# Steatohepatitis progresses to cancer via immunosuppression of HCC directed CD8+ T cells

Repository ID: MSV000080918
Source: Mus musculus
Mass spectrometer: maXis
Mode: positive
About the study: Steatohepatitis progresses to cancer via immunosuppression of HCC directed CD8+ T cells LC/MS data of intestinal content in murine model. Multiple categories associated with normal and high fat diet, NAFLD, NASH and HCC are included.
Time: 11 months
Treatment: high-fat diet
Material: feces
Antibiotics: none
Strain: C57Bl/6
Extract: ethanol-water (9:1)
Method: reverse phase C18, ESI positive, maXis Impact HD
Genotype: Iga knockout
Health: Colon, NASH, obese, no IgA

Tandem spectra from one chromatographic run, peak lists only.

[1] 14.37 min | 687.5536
90.9633	3
101.0936	3
223.0988	3
223.1278	3
263.1597	11
360.3026	4
617.4483	4
617.5125	55
618.5161	19
619.5161	4
633.4964	4
657.5130	4
684.1450	3
684.5508	4
684.8289	7
685.4455	8
685.5336	18
687.5531	100

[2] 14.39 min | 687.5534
90.9814	4
96.0926	5
101.0719	11
263.1598	5
349.2744	4
604.4539	4
613.5245	8
616.0580	5
617.5121	51
618.5156	28
683.5620	4
684.1658	10
684.5051	5
684.5777	11
684.8461	9
685.3934	6
685.5377	28
687.5561	100

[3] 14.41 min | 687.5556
101.0738	7
153.1288	3
242.1863	3
255.1611	2
263.1709	2
327.2312	3
359.8222	3
488.4435	2
573.5591	4
617.5154	49
618.5173	20
619.5225	4
684.1564	4
684.4952	14
684.5566	4
685.5039	8
685.5492	8
687.5579	100

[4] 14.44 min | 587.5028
263.1611	7
283.2716	3
284.8939	2
321.2815	2
335.2907	2
434.0002	2
448.3795	3
474.4026	2
476.1276	2
476.9248	2
487.4223	2
488.4094	2
518.8300	3
539.5369	2
547.0358	2
584.4597	2
585.4810	16
587.4988	100

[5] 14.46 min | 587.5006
106.0625	3
113.0971	3
149.1339	2
151.1456	2
171.1362	3
263.1620	14
291.2526	2
305.2456	2
307.0387	3
320.1539	3
349.3393	3
375.3202	3
429.3389	3
487.4053	7
521.0634	3
571.4982	5
585.4776	16
587.4997	100

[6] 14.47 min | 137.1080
95.0634	13
97.0778	21
108.0816	10
137.1079	100

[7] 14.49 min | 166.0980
82.0310	12
84.0463	8
124.0898	79
125.0836	18
125.1221	18
149.0839	9
166.0951	100

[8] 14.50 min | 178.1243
91.0548	24
135.0927	9
162.0915	11
178.1247	100

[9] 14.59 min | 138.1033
95.0629	8
121.0784	9
122.0858	5
138.1022	100

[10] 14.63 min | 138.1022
137.1093	74
137.9805	8
138.1047	100

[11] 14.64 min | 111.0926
88.0055	4
96.0106	6
97.0108	7
98.0093	4
106.0175	12
109.0179	6
111.0925	100

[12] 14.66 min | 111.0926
79.0014	7
88.0067	42
97.0117	100
98.0096	10
99.0102	6
100.0139	12
100.8871	5
101.0164	12
101.0777	6
106.0178	51
108.0906	7
109.0185	12
111.0941	44
